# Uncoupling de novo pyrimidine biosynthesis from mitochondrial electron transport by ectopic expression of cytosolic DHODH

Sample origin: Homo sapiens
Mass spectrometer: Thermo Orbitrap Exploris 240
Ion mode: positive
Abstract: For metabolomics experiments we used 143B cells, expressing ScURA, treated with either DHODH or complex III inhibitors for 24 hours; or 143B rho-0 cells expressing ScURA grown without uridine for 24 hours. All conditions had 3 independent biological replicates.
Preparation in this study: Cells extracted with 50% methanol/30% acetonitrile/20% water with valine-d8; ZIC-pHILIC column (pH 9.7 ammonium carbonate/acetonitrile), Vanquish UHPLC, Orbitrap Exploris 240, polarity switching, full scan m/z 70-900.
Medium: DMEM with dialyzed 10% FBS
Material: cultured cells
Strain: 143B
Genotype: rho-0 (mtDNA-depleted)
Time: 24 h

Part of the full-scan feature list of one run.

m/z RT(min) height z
450.019 8.56 1.8e6 1
194.085 8.65 1.3e6 -
438.843 8.76 1.5e6 -
416.861 8.81 4.0e6 -
144.982 8.81 1.4e6 1
335.074 8.82 2.2e6 1
100.076 8.85 2.5e6 -
176.971 8.90 1.2e6 -
223.075 8.95 2.3e6 1
100.076 9.15 2.4e6 -
171.113 9.17 1.6e6 -
212.095 9.23 1.6e7 1
134.045 9.23 3.1e6 -
194.085 9.23 1.7e6 1
276.196 9.23 1.5e6 1
508.003 9.28 1.4e7 1
529.985 9.28 2.0e6 1
159.040 9.28 1.1e6 -
242.642 9.32 4.3e6 2
159.040 9.32 1.7e6 1
177.050 9.34 1.9e7 1
134.045 9.34 1.2e7 1
171.113 9.34 1.6e6 -
104.071 9.35 2.9e6 1
199.032 9.37 7.3e6 1
104.107 9.38 3.3e6 -
277.103 9.43 1.7e6 1
283.019 9.45 1.1e6 1
104.107 9.46 5.3e6 1
104.107 9.49 5.6e6 1
104.071 9.49 2.2e6 -
104.107 9.53 5.6e6 1
100.076 9.53 2.4e6 -
265.112 9.57 2.6e6 1
212.095 9.73 6.6e6 -
104.071 9.75 1.8e6 -
100.076 9.78 2.5e6 -
212.095 9.98 7.1e6 -
100.076 9.98 2.4e6 -
444.032 10.02 1.4e6 1
104.071 10.30 1.7e6 -
212.095 10.31 7.3e6 1
306.093 10.31 5.4e6 1
328.075 10.31 3.0e6 1
100.076 10.47 2.5e6 -
74.096 10.58 1.6e6 -
212.095 10.64 5.9e6 -
523.998 10.64 1.2e6 1
100.076 10.82 2.3e6 -
74.096 10.84 1.5e6 -
212.095 10.88 4.5e6 -
137.071 10.98 1.3e6 -
176.971 11.04 1.4e6 -
137.071 11.06 6.6e6 -
100.076 11.07 2.3e6 -
74.096 11.07 1.9e6 -
137.071 11.10 1.1e7 -
246.181 11.15 1.1e6 1
137.071 11.18 2.0e7 -
137.071 11.25 2.0e7 1
176.971 11.25 2.5e6 -
138.074 11.25 1.5e6 1
198.953 11.25 1.2e6 -
212.095 11.26 5.5e6 -
147.113 11.37 2.3e6 -
212.095 11.43 7.4e6 1
147.113 11.43 2.8e6 1
74.096 11.43 2.2e6 -
171.113 11.45 1.3e6 -
104.071 11.45 1.2e6 -
194.085 11.45 1.1e6 -
156.077 11.46 2.8e6 1
176.971 11.48 3.1e6 -
198.953 11.48 1.2e6 -
104.071 11.56 1.1e6 -
198.953 11.57 1.3e6 -
176.971 11.59 3.5e6 -
171.113 11.70 1.2e6 -
100.076 11.71 2.4e6 -
74.096 11.71 2.3e6 -
176.971 11.75 4.0e6 -
175.119 11.79 1.1e7 1
198.953 11.79 1.4e6 -
175.119 11.84 1.1e7 1
74.096 11.85 3.1e6 -
104.071 11.85 1.2e6 -
198.953 11.90 1.4e6 -
171.113 11.92 1.2e6 -
176.971 11.98 4.5e6 -
212.095 11.99 7.3e6 -
198.953 12.03 1.5e6 -
198.953 12.12 1.5e6 -
74.096 12.15 3.0e6 -
171.113 12.15 1.2e6 -
176.971 12.20 5.0e6 -
74.096 12.20 3.0e6 -
74.096 12.24 3.2e6 -
176.971 12.26 5.3e6 -
198.953 12.31 1.6e6 -
171.113 12.35 1.1e6 -
198.953 12.38 1.6e6 -
74.096 12.40 2.9e6 -
194.085 12.42 1.2e6 -
176.971 12.43 5.7e6 -
171.113 12.48 1.2e6 -
74.096 12.51 3.2e6 -
176.971 12.54 5.6e6 -
74.096 12.59 3.2e6 -
74.096 12.62 3.1e6 -
198.953 12.67 1.6e6 -
74.096 12.71 3.4e6 -
171.113 12.76 1.2e6 -
74.096 12.78 3.3e6 -
176.971 12.79 6.0e6 -
198.953 12.79 1.6e6 -
74.096 12.82 3.9e6 -
100.076 12.84 2.8e6 -
194.084 12.85 1.2e6 -
74.096 12.90 3.7e6 -
176.971 12.92 6.2e6 -
74.096 12.93 3.7e6 -
198.953 12.93 1.7e6 -
171.113 13.12 1.2e6 -
176.971 13.14 6.5e6 -
352.935 13.17 4.7e6 -
100.076 13.17 2.7e6 -
176.971 13.20 6.6e6 -
74.096 13.21 3.8e6 -
528.899 13.21 1.1e6 -
74.096 13.28 3.5e6 -
176.971 13.34 6.5e6 -
74.096 13.37 3.7e6 -
171.113 13.40 1.1e6 -
176.971 13.43 6.7e6 -
100.076 13.45 2.7e6 -
198.953 13.45 1.8e6 -
74.096 13.53 3.7e6 -
194.085 13.53 1.2e6 -
198.953 13.56 1.8e6 -
212.095 13.59 8.4e6 -
171.113 13.59 1.2e6 -
100.076 13.64 2.8e6 -
198.953 13.65 1.8e6 -
100.076 13.67 2.8e6 -
176.971 13.73 6.9e6 -
74.096 13.73 3.7e6 -
194.084 13.73 1.3e6 -
74.096 13.82 3.8e6 -
100.076 13.82 2.8e6 -
171.113 13.82 1.2e6 -
194.085 13.82 1.2e6 -
176.971 13.85 6.7e6 -
74.096 13.85 3.6e6 -
198.953 13.95 2.0e6 -
74.096 14.00 4.0e6 -
100.076 14.04 2.7e6 -
198.953 14.06 2.3e6 1
374.917 14.06 1.8e6 -
100.076 14.07 2.7e6 -
171.113 14.12 1.1e6 -
176.971 14.15 6.1e6 -
220.935 14.17 1.8e6 -
198.953 14.20 2.3e6 -
396.899 14.20 1.4e6 1
74.096 14.23 4.2e6 -
220.935 14.25 2.5e6 1
242.917 14.26 2.0e6 1
128.954 14.28 1.9e6 -
234.918 14.28 1.6e6 -
264.899 14.29 1.5e6 -
62.982 14.32 1.4e6 -
128.953 14.36 7.2e6 -
100.076 14.36 2.6e6 -
146.165 14.36 1.4e6 -
168.946 14.39 7.0e6 -
74.096 14.39 3.6e6 -
62.982 14.40 8.0e6 -
62.982 14.43 1.0e7 -
220.935 14.43 1.8e6 -
128.953 14.45 6.7e7 -
146.165 14.46 1.2e6 -
168.946 14.48 2.9e7 -
592.804 14.54 1.5e6 1
398.885 14.54 1.4e6 -
128.953 14.56 1.0e8 -
274.910 14.56 6.2e7 1
340.882 14.56 3.0e7 1
380.875 14.56 1.7e7 1
446.846 14.56 1.2e7 1
486.839 14.56 5.8e6 1
208.938 14.56 5.6e6 1
552.811 14.56 4.7e6 1
358.893 14.56 4.5e6 1
614.811 14.56 2.5e6 1
314.903 14.56 2.4e6 -
676.811 14.56 2.3e6 -
636.793 14.56 1.9e6 1
420.867 14.56 1.1e6 1
234.918 14.57 8.0e7 1
168.946 14.57 3.8e7 1
424.864 14.57 1.0e7 1
486.865 14.57 6.7e6 1
252.928 14.57 5.3e6 1
548.865 14.57 3.8e6 1
654.830 14.57 3.4e6 1
592.829 14.57 3.2e6 1
530.829 14.57 2.9e6 1
800.812 14.57 2.0e6 -
738.812 14.57 1.7e6 1
694.848 14.57 1.5e6 1
242.917 14.57 1.5e6 -
658.775 14.57 1.5e6 1
146.165 14.57 1.1e6 -
318.900 14.59 1.5e7 -
402.882 14.59 1.0e7 1
570.847 14.59 4.9e6 1
526.883 14.59 4.7e6 1
464.883 14.59 4.5e6 1
296.918 14.59 4.2e6 -
508.847 14.59 4.1e6 -
632.848 14.59 3.9e6 1
716.830 14.59 3.0e6 1
380.900 14.59 2.9e6 1
698.793 14.59 1.5e6 1
610.866 14.59 1.4e6 1
822.794 14.59 1.2e6 1
62.982 14.60 1.8e7 -
129.957 14.62 1.2e6 -
62.982 14.64 1.7e7 -
62.982 14.67 1.6e7 -
146.165 14.67 1.6e6 1
128.955 14.68 1.8e6 -
128.953 14.71 6.3e7 -
144.927 14.73 6.5e6 -
290.884 14.76 4.0e6 1
100.076 14.76 2.8e6 -
356.856 14.76 1.9e6 1
396.848 14.76 1.2e6 1
144.927 14.78 8.9e6 -
250.892 14.78 5.4e6 1
160.901 14.79 5.0e6 -
184.920 14.79 3.7e6 1
78.956 14.79 3.6e6 -
176.971 14.79 1.4e6 -
144.927 14.81 9.4e6 1
74.096 14.81 3.2e6 -
78.956 14.82 4.0e6 -
94.930 14.82 2.1e6 -
306.858 14.82 1.6e6 1
266.866 14.84 2.7e6 1
200.894 14.85 1.8e6 -
176.971 14.85 1.7e6 -
160.901 14.87 8.7e6 1
94.930 14.87 3.3e6 -
74.096 14.88 3.2e6 -
282.840 14.88 1.6e6 1
176.875 14.92 3.6e6 1
94.930 14.92 3.6e6 -
94.930 14.95 3.2e6 -
100.076 14.96 2.6e6 -
144.927 15.01 1.8e6 -
74.096 15.03 3.6e6 -
94.930 15.03 1.9e6 -
176.971 15.09 2.9e6 -
100.076 15.22 2.7e6 -
212.095 15.31 3.1e6 -
128.954 15.31 1.7e6 -
176.971 15.33 3.6e6 -
234.918 15.33 1.2e6 -
100.076 15.34 2.8e6 -
74.096 15.37 3.9e6 -
100.076 15.42 2.8e6 -
264.899 15.42 1.1e6 -
176.971 15.44 4.1e6 -
128.954 15.48 1.2e6 -
220.935 15.50 1.7e6 -
242.917 15.51 1.4e6 -
220.935 15.56 1.8e6 -
198.953 15.58 1.6e6 -
176.971 15.67 5.1e6 -
176.971 15.75 5.4e6 -
100.076 15.76 2.8e6 -
198.953 15.80 2.0e6 -
74.096 15.83 3.1e6 -
176.971 15.86 6.0e6 -
74.096 15.86 4.2e6 -
198.953 16.00 2.3e6 -
176.971 16.02 6.9e6 -
194.085 16.03 1.3e6 -
171.113 16.03 1.2e6 -
198.953 16.11 2.3e6 -
171.113 16.12 1.2e6 -
193.998 16.14 1.1e6 -
100.076 16.22 2.9e6 -
198.953 16.22 2.3e6 -
176.971 16.23 7.4e6 1
374.917 16.23 1.5e6 -
74.096 16.27 4.0e6 -
100.076 16.27 2.8e6 -
194.085 16.27 1.5e6 -
100.076 16.30 2.8e6 -
171.113 16.30 1.2e6 -
74.096 16.31 3.9e6 -
193.998 16.33 1.2e6 -
74.096 16.34 3.5e6 -
176.971 16.37 7.5e6 -
198.953 16.41 2.2e6 -
100.076 16.42 2.8e6 -
176.971 16.44 7.4e6 -
100.076 16.45 2.9e6 -
171.113 16.45 1.2e6 -
193.998 16.52 1.1e6 -
74.096 16.53 4.1e6 -
100.076 16.53 2.9e6 -
176.971 16.56 7.5e6 -
171.113 16.58 1.2e6 -
198.953 16.59 2.1e6 1
74.096 16.62 3.6e6 -
176.971 16.64 7.2e6 -
100.076 16.64 2.9e6 -
74.096 16.66 4.1e6 1
352.935 16.66 3.2e6 -
198.953 16.69 2.1e6 -
212.095 16.73 1.0e7 1
74.096 16.73 3.8e6 -
194.085 16.73 1.8e6 -
171.113 16.73 1.3e6 -
171.113 16.84 1.2e6 -
198.953 16.86 2.1e6 -
100.076 16.87 2.8e6 -
171.113 16.91 1.3e6 -
176.971 16.92 6.9e6 -
74.096 16.95 3.3e6 -
194.084 17.05 1.6e6 -
171.113 17.14 1.2e6 -
100.076 17.20 2.7e6 -
198.953 17.22 1.8e6 -
74.096 17.23 4.1e6 -
171.113 17.30 1.4e6 -
74.096 17.31 3.7e6 -
100.076 17.31 2.7e6 -
194.085 17.31 1.4e6 -
194.085 17.39 1.4e6 -
100.076 17.42 2.7e6 -
276.196 17.52 5.7e6 1
339.264 17.52 1.5e6 1
171.113 17.63 1.2e6 -
224.164 17.64 1.3e6 -
198.953 17.67 1.2e6 -
208.170 17.73 1.8e6 1
176.971 17.88 1.3e6 -
212.095 18.07 3.7e6 -
212.095 18.16 3.4e6 -
100.076 18.29 2.4e6 -
212.095 18.37 3.0e6 -
100.076 18.81 2.2e6 -
100.076 18.91 2.3e6 -
212.095 19.14 1.6e6 -
100.076 19.61 2.6e6 -
100.076 19.89 2.3e6 -
212.095 20.06 1.4e6 -
212.095 20.19 1.4e6 -
100.076 20.36 2.3e6 -
212.095 20.41 1.5e6 -
100.076 20.45 2.6e6 -
100.076 20.51 2.5e6 -
212.095 20.58 1.5e6 -
212.095 20.77 1.6e6 -
212.095 20.93 1.7e6 -
212.095 21.10 1.7e6 -
100.076 21.11 2.6e6 -
100.076 21.21 2.3e6 -
100.076 21.26 2.6e6 -
212.095 21.26 1.8e6 -
212.095 21.39 1.9e6 -
100.076 21.52 2.4e6 -
212.095 21.57 1.9e6 -
100.076 21.79 2.4e6 -
212.095 21.79 2.0e6 -
212.095 21.92 2.0e6 -
100.076 21.94 2.6e6 -
212.095 21.98 2.1e6 -
100.076 22.05 2.5e6 -
212.095 22.31 2.2e6 -
100.076 22.37 2.5e6 -
212.095 22.58 2.3e6 -
171.113 22.65 1.2e6 -
171.113 22.77 1.1e6 -
212.095 22.79 2.3e6 -
100.076 22.90 2.6e6 -
100.076 22.94 2.4e6 -
